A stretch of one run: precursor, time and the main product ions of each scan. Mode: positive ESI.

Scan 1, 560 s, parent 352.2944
[335.3601, 37]
[334.2512, 100]
[319.8627, 7]
[307.2466, 9]
[295.1276, 6]
[294.2411, 17]
[293.1619, 11]
[292.0598, 19]
[278.1397, 10]
[270.3369, 40]
[268.0192, 7]
[267.0042, 15]
[238.1515, 8]
[208.2431, 11]
[195.1971, 22]
[194.1706, 29]
[180.1367, 7]
[171.1722, 7]

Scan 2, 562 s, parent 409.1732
[394.4454, 34]
[392.4044, 70]
[391.3309, 100]
[390.3717, 25]
[374.4146, 18]
[373.3575, 6]
[363.3890, 5]
[352.8222, 9]
[351.2467, 16]
[349.2676, 17]
[336.0009, 10]
[327.2053, 12]
[321.3215, 10]
[310.6607, 5]
[308.3224, 5]
[291.2799, 5]
[277.2194, 9]
[140.1475, 6]

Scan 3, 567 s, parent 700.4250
[683.4769, 52]
[682.4160, 70]
[669.8090, 35]
[664.4446, 26]
[655.4791, 15]
[640.2731, 43]
[616.2443, 27]
[601.4516, 100]
[581.1848, 14]
[538.4201, 13]
[531.3383, 62]
[529.3799, 41]
[371.4175, 23]
[297.2411, 18]
[295.9959, 16]
[223.0732, 14]
[221.2061, 14]
[201.1107, 14]

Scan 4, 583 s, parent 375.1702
[375.1715, 44]
[319.1086, 100]
[270.2417, 1]
[263.0463, 60]
[128.9534, 1]

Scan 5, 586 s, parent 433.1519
[415.2876, 2]
[388.2182, 1]
[378.0164, 1]
[377.0767, 100]
[335.1646, 13]
[322.9153, 1]
[321.0262, 37]
[279.0970, 34]
[271.1590, 3]
[244.9401, 17]
[226.9627, 2]
[222.9881, 11]
[215.0957, 11]
[204.9864, 1]
[193.0041, 1]
[187.0408, 2]
[158.9993, 3]
[147.0564, 2]

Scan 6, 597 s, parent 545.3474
[527.4055, 100]
[526.3524, 20]
[518.9676, 16]
[512.5029, 25]
[511.2997, 74]
[510.3340, 37]
[501.1015, 32]
[487.0826, 62]
[485.2696, 37]
[470.4769, 19]
[469.2957, 15]
[463.0625, 14]
[461.0910, 14]
[451.3947, 18]
[447.0609, 25]
[446.2472, 50]
[404.2169, 18]
[305.0570, 14]

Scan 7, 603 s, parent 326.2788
[309.1263, 6]
[308.2953, 6]
[281.0917, 5]
[266.9886, 22]
[266.0034, 7]
[249.0903, 100]
[224.9805, 5]
[222.0521, 3]
[204.8837, 4]
[171.0434, 13]
[167.0859, 4]
[164.9202, 17]
[148.1063, 4]
[128.9539, 6]
[114.9720, 4]
[113.8516, 3]
[105.0331, 17]
[104.1326, 3]

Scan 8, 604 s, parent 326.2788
[309.2405, 55]
[308.2110, 89]
[299.1902, 11]
[294.2443, 10]
[290.2445, 10]
[284.2181, 8]
[280.2595, 8]
[270.3157, 10]
[267.8981, 9]
[267.0567, 17]
[266.0506, 29]
[253.2243, 8]
[250.9509, 65]
[249.0756, 100]
[207.0271, 35]
[205.0334, 37]
[167.1101, 8]
[105.0497, 39]

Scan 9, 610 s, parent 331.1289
[314.2393, 2]
[313.2521, 15]
[301.0214, 2]
[299.1545, 2]
[285.2350, 4]
[276.0010, 3]
[275.0089, 100]
[271.1951, 7]
[270.2985, 4]
[254.9728, 2]
[253.0776, 4]
[231.0132, 45]
[227.0037, 12]
[181.0501, 6]
[174.9364, 72]
[148.9961, 2]
[101.0170, 4]
[83.0552, 8]

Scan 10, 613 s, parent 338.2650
[320.3235, 100]
[310.7117, 8]
[303.3042, 6]
[302.3424, 10]
[296.2725, 18]
[292.2787, 27]
[279.2670, 11]
[278.0769, 13]
[264.2291, 12]
[254.1017, 14]
[253.0048, 5]
[240.1880, 9]
[229.0977, 5]
[212.2662, 5]
[208.1539, 6]
[198.1874, 6]
[182.1508, 5]
[178.9191, 6]

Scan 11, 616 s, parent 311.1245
[294.2712, 17]
[293.2229, 100]
[292.3266, 12]
[283.0556, 14]
[275.2737, 21]
[269.1669, 8]
[265.2753, 8]
[253.1522, 11]
[233.2582, 8]
[213.1995, 8]
[205.1722, 12]
[177.1552, 8]
[171.1085, 6]
[167.1243, 7]
[142.8629, 58]
[138.1242, 11]
[123.1456, 7]
[106.9622, 7]

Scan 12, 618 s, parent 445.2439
[437.1686, 6]
[430.1492, 32]
[429.3021, 45]
[428.4139, 11]
[411.3043, 2]
[410.3538, 2]
[402.2236, 3]
[400.7935, 4]
[391.1737, 100]
[388.3137, 4]
[387.3391, 6]
[386.4624, 4]
[361.2230, 3]
[358.3463, 2]
[353.2444, 65]
[313.2618, 5]
[299.2914, 2]
[297.1695, 4]

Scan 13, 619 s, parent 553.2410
[536.2963, 13]
[535.6151, 10]
[534.9238, 23]
[517.3173, 8]
[509.2478, 16]
[495.3840, 100]
[493.2885, 16]
[490.5049, 9]
[476.5143, 7]
[469.0938, 30]
[467.8085, 10]
[465.4033, 10]
[451.4562, 7]
[449.4613, 6]
[425.6876, 8]
[394.3606, 9]
[393.4550, 8]
[311.1465, 8]

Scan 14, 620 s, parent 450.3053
[433.3932, 20]
[432.2754, 20]
[431.3104, 5]
[415.2587, 5]
[409.1614, 6]
[408.2587, 7]
[406.3272, 4]
[405.3971, 6]
[393.1154, 3]
[392.2711, 100]
[391.1124, 11]
[390.0463, 15]
[387.3095, 4]
[365.1471, 7]
[344.4204, 6]
[341.2463, 3]
[331.2475, 3]
[311.1649, 15]

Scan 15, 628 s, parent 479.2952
[470.4871, 14]
[462.3286, 51]
[461.2664, 100]
[443.1518, 17]
[436.2093, 24]
[435.1759, 15]
[434.3605, 12]
[433.3289, 11]
[423.2582, 15]
[421.3850, 32]
[419.4467, 15]
[418.8039, 25]
[402.2256, 13]
[392.2840, 86]
[380.2655, 22]
[347.2474, 14]
[341.1030, 13]
[205.0355, 12]

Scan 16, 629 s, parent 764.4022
[747.3870, 10]
[746.6934, 6]
[704.4073, 2]
[687.3719, 100]
[683.0699, 2]
[666.6259, 3]
[634.6530, 2]
[629.4130, 11]
[625.3190, 2]
[615.3929, 3]
[579.6197, 12]
[565.7145, 2]
[501.3257, 79]
[487.3032, 57]
[486.4566, 2]
[315.1743, 12]
[301.1516, 56]
[287.1905, 11]

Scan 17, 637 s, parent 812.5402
[726.8083, 2]
[725.6463, 11]
[715.7390, 2]
[714.6787, 6]
[628.6336, 2]
[627.6219, 100]
[613.6785, 1]
[606.6398, 1]
[605.6338, 13]
[454.3174, 1]
[207.9158, 16]

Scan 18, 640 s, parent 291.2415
[274.2730, 20]
[273.1809, 100]
[263.3059, 9]
[255.2102, 16]
[249.1962, 11]
[235.1427, 14]
[233.2133, 15]
[231.1091, 9]
[217.1979, 32]
[207.2069, 14]
[205.1318, 11]
[190.1331, 13]
[169.1280, 16]
[163.0383, 12]
[151.1598, 12]
[149.0715, 12]
[136.9927, 10]
[123.1597, 9]

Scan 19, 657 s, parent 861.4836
[850.1340, 27]
[844.3271, 41]
[843.1028, 42]
[839.7015, 25]
[830.5851, 31]
[829.7372, 23]
[817.8691, 44]
[803.9543, 47]
[801.2938, 27]
[776.6991, 31]
[775.7028, 20]
[774.6937, 100]
[773.5695, 21]
[760.6409, 30]
[676.7902, 83]
[662.7015, 34]
[576.4641, 22]
[207.9454, 22]

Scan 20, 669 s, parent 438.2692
[422.0263, 1]
[421.2534, 100]
[420.4595, 15]
[393.1942, 11]
[380.3349, 2]
[378.1629, 1]
[353.0750, 1]
[340.2651, 1]
[318.2733, 6]

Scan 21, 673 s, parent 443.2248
[425.2827, 24]
[407.2834, 13]
[385.2145, 9]
[383.2589, 5]
[357.2668, 25]
[339.1730, 44]
[321.2058, 10]
[297.2491, 30]
[247.2413, 5]
[233.1714, 4]
[229.0645, 100]
[215.0467, 26]
[211.0917, 42]
[193.0676, 6]
[179.1040, 7]
[146.9961, 8]
[129.0090, 12]
[111.0113, 7]

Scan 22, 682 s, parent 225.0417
[210.9500, 12]
[208.9427, 100]
[208.0866, 11]
[207.0836, 98]
[197.1898, 7]
[189.0944, 12]
[183.1365, 9]
[179.1059, 16]
[169.0779, 7]
[168.0938, 6]
[167.0982, 4]
[165.0471, 8]
[151.0902, 5]
[123.1348, 6]
[112.9663, 8]
[109.1355, 11]
[104.9420, 19]
[97.0728, 6]

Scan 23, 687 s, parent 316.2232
[316.2216, 100]
[300.0228, 3]
[299.1892, 26]
[298.1743, 31]
[289.2134, 6]
[281.1534, 7]
[274.2090, 4]
[271.2599, 4]
[270.2418, 3]
[256.9069, 10]
[255.9995, 6]
[243.2027, 5]
[232.1396, 3]
[194.2104, 4]
[191.1483, 5]
[154.0886, 3]
[135.0435, 3]
[115.9784, 3]

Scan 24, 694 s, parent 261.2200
[243.1747, 100]
[233.1902, 7]
[215.1516, 3]
[201.1027, 2]
[187.1079, 6]
[177.1219, 8]
[175.0936, 4]
[173.0939, 7]
[163.0714, 18]
[161.0947, 7]
[159.0585, 4]
[153.0328, 4]
[149.0892, 14]
[147.0639, 7]
[145.0506, 4]
[135.0341, 9]
[133.0295, 3]
[121.0315, 6]

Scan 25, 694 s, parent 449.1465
[449.1481, 100]
[432.3468, 2]
[414.3387, 2]
[393.0852, 79]
[379.6679, 1]
[337.7088, 1]
[337.0229, 26]
[318.6958, 1]
[260.9915, 41]
[189.1652, 2]
[147.1168, 4]
[128.9534, 2]
[123.0980, 1]

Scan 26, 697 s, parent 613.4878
[604.7162, 51]
[602.1870, 21]
[596.3068, 100]
[595.2776, 85]
[578.3430, 28]
[570.3635, 26]
[569.4798, 21]
[556.0231, 56]
[555.0660, 51]
[553.1564, 24]
[539.3411, 19]
[537.7402, 27]
[531.0989, 16]
[529.4161, 33]
[524.8260, 16]
[358.2009, 39]
[357.2335, 33]
[318.3403, 56]

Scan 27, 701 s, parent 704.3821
[687.4467, 15]
[686.1801, 11]
[633.3912, 17]
[627.3657, 52]
[615.2619, 15]
[573.3214, 19]
[515.4267, 9]
[501.4213, 8]
[487.2960, 100]
[441.2464, 36]
[427.2228, 21]
[387.1890, 25]
[373.2290, 8]
[301.2366, 40]
[287.1416, 24]
[255.1682, 9]
[241.0567, 20]
[201.1265, 6]

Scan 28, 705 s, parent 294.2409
[294.2401, 100]
[277.2154, 88]
[259.2049, 17]
[249.2202, 9]
[241.1943, 9]
[231.2102, 11]
[179.1427, 12]
[170.1172, 26]
[161.1322, 12]
[153.0908, 7]
[152.1065, 10]
[151.1115, 22]
[149.1323, 8]
[135.1166, 9]
[133.1009, 9]
[121.1006, 7]
[109.1008, 7]
[107.0850, 8]

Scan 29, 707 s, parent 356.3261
[341.3232, 15]
[339.2410, 46]
[338.3200, 100]
[328.2643, 14]
[321.3117, 15]
[318.2861, 13]
[311.2856, 17]
[296.2123, 15]
[292.0240, 15]
[282.0743, 12]
[270.8321, 13]
[267.9876, 23]
[256.1702, 25]
[255.2509, 14]
[234.1117, 19]
[189.9984, 17]
[177.1705, 22]
[103.0406, 11]

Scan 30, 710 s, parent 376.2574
[359.2216, 63]
[358.2242, 100]
[349.3017, 8]
[341.2692, 15]
[334.0801, 13]
[332.3705, 16]
[320.1693, 11]
[318.2736, 96]
[316.8538, 13]
[316.0013, 33]
[314.3485, 10]
[302.1868, 38]
[294.1965, 22]
[293.2422, 82]
[292.0828, 23]
[262.1361, 8]
[209.1344, 7]
[125.0148, 7]

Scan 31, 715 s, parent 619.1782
[602.3237, 36]
[601.2769, 35]
[583.0755, 5]
[559.3439, 5]
[534.2829, 16]
[533.1774, 100]
[507.5412, 4]
[453.1749, 13]
[386.2225, 7]
[385.1395, 58]
[341.1157, 15]
[261.1260, 7]
[235.1002, 10]
[217.0672, 8]
[199.1078, 7]
[193.9250, 5]
[192.9600, 88]
[148.9253, 56]

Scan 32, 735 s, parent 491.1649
[482.7476, 10]
[474.3699, 17]
[473.4030, 65]
[472.7135, 5]
[447.3655, 13]
[435.2407, 5]
[431.3099, 33]
[430.4494, 7]
[417.3922, 5]
[409.2720, 7]
[407.2518, 7]
[402.1961, 6]
[392.2476, 100]
[376.4106, 6]
[371.1042, 11]
[320.2790, 9]
[263.3279, 6]
[194.1034, 7]

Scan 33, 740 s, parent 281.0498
[264.1811, 33]
[263.2164, 100]
[262.2640, 3]
[246.1798, 15]
[245.1900, 41]
[224.1641, 2]
[221.2369, 2]
[198.1346, 2]
[184.1109, 3]
[179.1432, 3]
[170.1010, 3]
[165.0876, 4]
[163.0691, 2]
[156.0454, 2]
[151.0597, 2]
[149.0974, 2]
[142.0269, 2]
[135.0435, 2]

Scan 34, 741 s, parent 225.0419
[211.0076, 14]
[209.0284, 100]
[208.1785, 4]
[208.0317, 4]
[207.1735, 7]
[207.0321, 2]
[197.0957, 3]
[190.1665, 4]
[189.1644, 3]
[184.8889, 9]
[179.1791, 4]
[166.9571, 6]
[165.0546, 4]
[151.1222, 3]
[123.1162, 2]
[109.1010, 4]
[105.0331, 19]
[95.0848, 3]

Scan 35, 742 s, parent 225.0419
[210.9712, 8]
[208.9846, 100]
[208.2641, 35]
[207.0801, 67]
[197.1057, 4]
[190.1709, 7]
[189.1219, 13]
[183.1015, 11]
[179.1500, 15]
[165.0462, 8]
[151.1628, 6]
[147.0211, 4]
[141.0464, 5]
[137.0345, 7]
[109.0411, 4]
[105.0459, 7]
[95.0256, 3]
[85.0137, 3]

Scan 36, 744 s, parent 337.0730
[337.0740, 100]
[319.2635, 2]
[219.1799, 1]
[206.7895, 1]
[167.8160, 1]
[163.0143, 2]
[145.0175, 1]
[137.1316, 1]
[128.9524, 1]
[97.8942, 1]
[96.0235, 1]
[91.0540, 2]

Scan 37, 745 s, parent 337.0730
[320.2125, 17]
[319.1926, 100]
[309.2799, 8]
[305.2911, 8]
[301.2629, 14]
[295.1960, 8]
[291.1595, 5]
[283.2065, 5]
[277.0851, 16]
[265.2213, 5]
[263.1241, 7]
[259.1860, 6]
[255.1041, 5]
[249.1844, 6]
[248.2181, 5]
[205.1038, 5]
[179.0902, 5]
[91.0544, 5]

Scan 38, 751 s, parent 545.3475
[528.4973, 29]
[527.2477, 100]
[519.5414, 15]
[509.9338, 30]
[504.9957, 19]
[503.1896, 21]
[489.1786, 23]
[485.0987, 14]
[475.1648, 18]
[471.8390, 13]
[461.0676, 13]
[459.9129, 25]
[447.3436, 16]
[415.2446, 13]
[363.1712, 12]
[267.9755, 13]
[263.1671, 19]
[191.1038, 13]

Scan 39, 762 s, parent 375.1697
[375.1712, 98]
[319.1086, 100]
[263.0462, 27]

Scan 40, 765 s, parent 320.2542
[303.2308, 13]
[302.3332, 26]
[290.2267, 2]
[288.2816, 3]
[285.3067, 3]
[279.0443, 5]
[274.2549, 7]
[266.2846, 2]
[265.1630, 5]
[264.0772, 100]
[263.0528, 34]
[258.8920, 2]
[235.0799, 2]
[223.2632, 2]
[205.1392, 2]
[198.2109, 2]
[164.1061, 2]
[151.1504, 2]

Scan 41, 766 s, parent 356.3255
[341.0627, 6]
[339.2057, 35]
[338.2509, 53]
[329.2377, 6]
[318.2939, 100]
[310.3447, 13]
[300.1391, 6]
[283.2464, 8]
[268.0615, 15]
[256.0813, 14]
[255.1817, 8]
[250.3099, 8]
[242.8418, 6]
[234.1634, 11]
[200.0671, 7]
[177.2042, 6]
[149.9341, 7]
[103.0287, 8]

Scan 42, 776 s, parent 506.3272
[489.3020, 50]
[433.2396, 100]
[432.2363, 27]
[408.1509, 3]
[377.1771, 68]
[376.1748, 41]
[375.1733, 5]
[329.3792, 2]
[321.1768, 2]
[279.3111, 2]
[221.9780, 3]
[219.7922, 2]
[191.1435, 4]
[168.9733, 2]
[138.9678, 2]
[130.9663, 3]
[128.9530, 4]
[101.9433, 2]

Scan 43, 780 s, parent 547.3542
[530.4754, 35]
[529.5558, 30]
[521.9688, 5]
[511.3716, 5]
[504.2887, 5]
[503.4846, 6]
[489.4100, 7]
[488.4426, 8]
[487.3665, 100]
[485.3316, 5]
[475.4285, 5]
[471.2578, 5]
[463.2556, 8]
[462.1915, 5]
[449.4743, 5]
[362.3892, 25]
[353.2408, 5]
[250.0370, 8]

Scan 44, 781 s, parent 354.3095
[318.2393, 44]
[309.7098, 1]
[269.8215, 1]
[185.9991, 1]
[175.1315, 2]
[163.1326, 6]
[124.9918, 1]
[119.0701, 5]
[103.0749, 100]

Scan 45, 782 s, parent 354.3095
[337.2941, 44]
[336.3712, 28]
[319.3196, 5]
[318.3000, 82]
[308.2852, 3]
[299.2797, 2]
[295.2638, 4]
[294.3650, 5]
[283.2269, 2]
[281.9245, 2]
[280.2690, 4]
[270.0605, 2]
[267.0463, 7]
[255.2596, 3]
[233.1355, 14]
[222.0991, 4]
[175.0317, 67]
[103.0127, 100]

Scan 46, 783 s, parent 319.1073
[319.1086, 65]
[263.0462, 100]

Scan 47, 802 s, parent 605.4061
[588.3057, 3]
[587.3611, 3]
[549.3522, 2]
[547.3768, 100]
[546.3707, 17]
[545.3436, 4]
[531.6295, 1]
[509.2773, 6]
[321.2387, 2]
[267.2849, 2]
[265.1768, 7]

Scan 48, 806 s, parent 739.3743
[722.1578, 56]
[721.1970, 41]
[717.7109, 12]
[704.3806, 16]
[695.2111, 17]
[681.5652, 12]
[680.5320, 23]
[679.3571, 20]
[672.6506, 14]
[655.0837, 12]
[641.4543, 38]
[545.4333, 100]
[531.3470, 39]
[525.9219, 14]
[522.3411, 34]
[456.3891, 12]
[441.3538, 19]
[253.1661, 33]

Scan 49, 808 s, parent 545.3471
[536.4540, 32]
[527.4042, 100]
[526.3948, 38]
[496.1883, 31]
[489.2581, 49]
[487.1485, 24]
[485.3671, 21]
[483.3444, 18]
[460.4177, 19]
[457.7606, 19]
[447.3138, 18]
[433.4477, 14]
[425.3366, 16]
[345.3487, 17]
[251.1138, 25]
[250.1311, 20]
[208.0401, 24]
[183.1078, 14]

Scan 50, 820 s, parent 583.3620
[574.8323, 14]
[566.5211, 45]
[565.3952, 59]
[547.3837, 7]
[542.7261, 8]
[539.0743, 9]
[531.5410, 9]
[525.3870, 100]
[523.7727, 19]
[521.2375, 13]
[498.9891, 6]
[498.3034, 10]
[482.4214, 9]
[481.5136, 10]
[465.3781, 7]
[451.4395, 6]
[295.2477, 8]
[285.1215, 8]

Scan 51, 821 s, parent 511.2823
[502.9377, 14]
[493.3694, 23]
[456.1984, 9]
[455.1844, 100]
[454.2440, 72]
[453.2193, 16]
[451.3074, 5]
[425.6997, 4]
[423.3622, 4]
[385.2733, 7]
[371.1989, 5]
[353.2223, 4]
[311.3354, 11]
[309.2309, 7]
[226.9795, 5]

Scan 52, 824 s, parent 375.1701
[375.1716, 58]
[319.1088, 100]
[263.0464, 47]

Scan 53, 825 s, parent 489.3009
[489.3012, 2]
[472.1928, 4]
[433.2398, 32]
[432.2363, 9]
[404.1295, 1]
[377.2660, 1]
[377.2426, 1]
[377.1773, 100]
[376.1747, 61]
[375.1714, 11]
[321.1144, 8]
[320.1123, 8]
[319.1064, 2]

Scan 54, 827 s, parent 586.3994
[569.3046, 79]
[551.3811, 24]
[539.4587, 5]
[526.4280, 4]
[487.4004, 6]
[475.3098, 88]
[457.2901, 6]
[433.3733, 6]
[419.2806, 100]
[327.2297, 12]
[325.2513, 5]
[285.1674, 2]
[267.2115, 3]
[265.0992, 12]
[191.0344, 12]
[173.0874, 3]
[159.0888, 8]
[134.9903, 27]

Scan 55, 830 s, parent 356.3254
[321.2824, 35]
[320.2590, 54]
[318.2418, 100]
[313.1489, 68]
[304.8940, 40]
[284.9999, 45]
[276.8704, 38]
[267.9965, 77]
[214.8122, 35]
[208.0571, 36]
[162.9525, 41]
[159.8974, 36]
[128.9523, 57]
[93.8843, 35]

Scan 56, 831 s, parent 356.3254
[339.1972, 70]
[338.1697, 100]
[324.3622, 17]
[321.2530, 16]
[320.1920, 20]
[318.3062, 33]
[314.2602, 11]
[313.1248, 30]
[300.2424, 10]
[296.2295, 48]
[287.1557, 16]
[284.2008, 12]
[267.8688, 18]
[256.1724, 24]
[255.1411, 19]
[234.1459, 13]
[218.1746, 12]
[212.2484, 11]

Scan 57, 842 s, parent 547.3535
[538.9735, 7]
[538.3196, 17]
[536.2665, 3]
[530.4503, 17]
[529.4555, 14]
[525.1104, 4]
[515.4388, 6]
[489.4063, 3]
[488.4400, 7]
[487.3199, 100]
[486.4114, 6]
[462.9614, 6]
[449.4246, 4]
[421.1042, 3]
[375.3346, 3]
[331.6787, 3]
[310.7003, 3]
[249.8574, 3]

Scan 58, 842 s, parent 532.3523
[502.6888, 1]
[488.2971, 6]
[470.4331, 1]
[432.2367, 32]
[431.2331, 8]
[395.1029, 1]
[386.8454, 1]
[378.0419, 1]
[376.1746, 100]
[375.1711, 52]
[339.2875, 2]
[320.1116, 11]
[319.1088, 8]
[238.9118, 1]
[234.1899, 1]
[195.0027, 9]
[176.9938, 1]
[128.9532, 4]

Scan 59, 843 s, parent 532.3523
[524.9807, 3]
[516.3994, 13]
[515.4284, 4]
[489.3036, 2]
[488.3532, 100]
[487.3529, 10]
[432.3086, 26]
[431.2617, 8]
[404.2962, 1]
[376.2759, 2]
[267.1973, 3]
[195.0383, 2]

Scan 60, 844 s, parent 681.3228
[664.4326, 12]
[663.5803, 20]
[646.4644, 4]
[645.5253, 3]
[642.7924, 11]
[637.2117, 7]
[621.2762, 7]
[619.3814, 4]
[615.7264, 3]
[599.4069, 5]
[563.5020, 4]
[531.2910, 6]
[497.2720, 3]
[456.3218, 3]
[403.2540, 3]
[369.2544, 6]
[288.1606, 2]
[194.9792, 100]

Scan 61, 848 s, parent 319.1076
[319.1088, 60]
[263.0464, 100]

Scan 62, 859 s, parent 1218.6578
[1202.5880, 2]
[1201.6646, 100]
[1183.7489, 5]
[1129.5396, 22]
[1111.7540, 4]
[1001.6028, 12]
[983.6633, 2]
[929.6179, 5]
[911.5933, 2]
[801.4778, 11]
[783.5131, 2]
[729.4543, 6]
[601.4025, 8]
[583.4504, 3]
[529.2994, 3]
[401.3190, 4]

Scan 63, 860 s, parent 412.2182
[412.2196, 54]
[369.2148, 4]
[356.1573, 72]
[355.1493, 100]
[328.1623, 2]
[313.1517, 20]
[298.0792, 2]
[257.0891, 4]

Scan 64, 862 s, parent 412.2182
[395.3065, 1]
[394.3115, 2]
[369.2379, 13]
[357.1856, 5]
[356.1633, 100]
[355.1758, 31]
[328.2782, 1]
[313.1202, 9]

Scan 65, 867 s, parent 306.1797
[289.2235, 100]
[288.2291, 33]
[271.2498, 44]
[264.1660, 4]
[250.2228, 8]
[236.2707, 6]
[224.2248, 6]
[223.0807, 37]
[222.0998, 29]
[212.2139, 6]
[210.1182, 7]
[205.1412, 5]
[198.1984, 6]
[196.2401, 7]
[191.1727, 5]
[184.1061, 15]
[183.1922, 7]
[177.1229, 4]

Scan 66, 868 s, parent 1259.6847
[1237.7725, 29]
[1233.5969, 26]
[1231.0175, 29]
[1215.9725, 100]
[1213.7683, 34]
[1201.9061, 35]
[1177.6151, 47]
[1175.0442, 27]
[1170.9442, 36]
[1143.6647, 43]
[1100.2035, 29]
[974.4069, 28]
[945.8473, 32]
[818.6658, 50]
[802.4226, 44]
[801.5291, 49]
[719.7769, 33]
[575.4014, 26]

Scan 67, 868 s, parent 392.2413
[392.2448, 21]
[328.1826, 2]
[309.1735, 2]
[308.1865, 100]
[307.1840, 61]
[306.1807, 21]
[274.2071, 2]
[224.1184, 3]
[223.1265, 3]
[222.1248, 2]
[191.1362, 2]
[97.9435, 2]

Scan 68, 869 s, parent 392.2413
[375.2293, 2]
[374.2617, 100]
[364.3253, 5]
[363.3583, 3]
[336.2012, 1]
[309.1980, 10]
[308.1609, 90]
[307.1859, 68]
[306.1663, 19]
[290.1733, 21]
[289.1563, 8]
[280.1847, 2]
[225.1114, 2]
[224.0650, 3]
[223.0515, 2]
[148.9422, 2]

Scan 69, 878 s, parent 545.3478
[528.3683, 81]
[527.4525, 100]
[526.7216, 18]
[509.1318, 21]
[502.4207, 23]
[487.1056, 30]
[485.2503, 45]
[484.3530, 27]
[473.2071, 17]
[463.0268, 16]
[461.0652, 40]
[460.1033, 16]
[459.3548, 20]
[453.4288, 29]
[445.2952, 15]
[441.2906, 15]
[425.2699, 18]
[285.1324, 18]

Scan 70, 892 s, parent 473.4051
[464.6689, 20]
[457.3135, 17]
[456.2674, 72]
[455.3088, 99]
[437.1852, 20]
[432.2200, 12]
[431.2766, 100]
[429.6502, 14]
[417.2611, 70]
[415.2500, 28]
[414.1171, 14]
[413.2280, 40]
[399.1160, 19]
[389.0463, 30]
[387.9805, 49]
[361.3245, 19]
[351.2576, 14]
[163.9652, 17]

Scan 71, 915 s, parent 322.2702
[322.2704, 100]
[305.2468, 1]

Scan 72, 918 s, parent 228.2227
[211.1909, 100]
[210.1603, 17]
[193.1539, 46]
[192.1487, 8]
[191.1676, 6]
[166.0795, 12]
[165.1152, 2]
[158.2086, 1]
[143.1363, 1]
[140.1089, 2]
[137.1161, 2]
[136.1564, 1]
[134.0876, 2]
[133.0519, 3]
[129.1298, 2]
[128.0273, 2]
[115.0715, 2]
[109.1362, 2]

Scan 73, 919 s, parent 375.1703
[375.1716, 43]
[319.1088, 100]
[263.0464, 59]
[255.2314, 2]
[167.1039, 1]

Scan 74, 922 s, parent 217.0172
[199.1699, 79]
[188.9917, 14]
[175.9919, 41]
[175.1841, 31]
[173.0902, 83]
[161.1060, 20]
[160.1503, 6]
[158.0512, 10]
[157.0270, 100]
[156.0393, 7]
[154.9744, 96]
[147.0857, 18]
[135.0064, 10]
[132.9630, 6]
[128.9110, 6]
[119.0422, 9]
[115.0332, 10]
[114.0309, 5]

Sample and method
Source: Homo sapiens
MS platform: LTQ Orbitrap Velos
Preparation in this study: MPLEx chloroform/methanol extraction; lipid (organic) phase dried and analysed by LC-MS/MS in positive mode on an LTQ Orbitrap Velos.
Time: 3 hours
Method: lipidomics, positive mode
Material: Calu-3 2B4 cells
Treatment: MERS-CoV delta16 mutant infection
Dataset: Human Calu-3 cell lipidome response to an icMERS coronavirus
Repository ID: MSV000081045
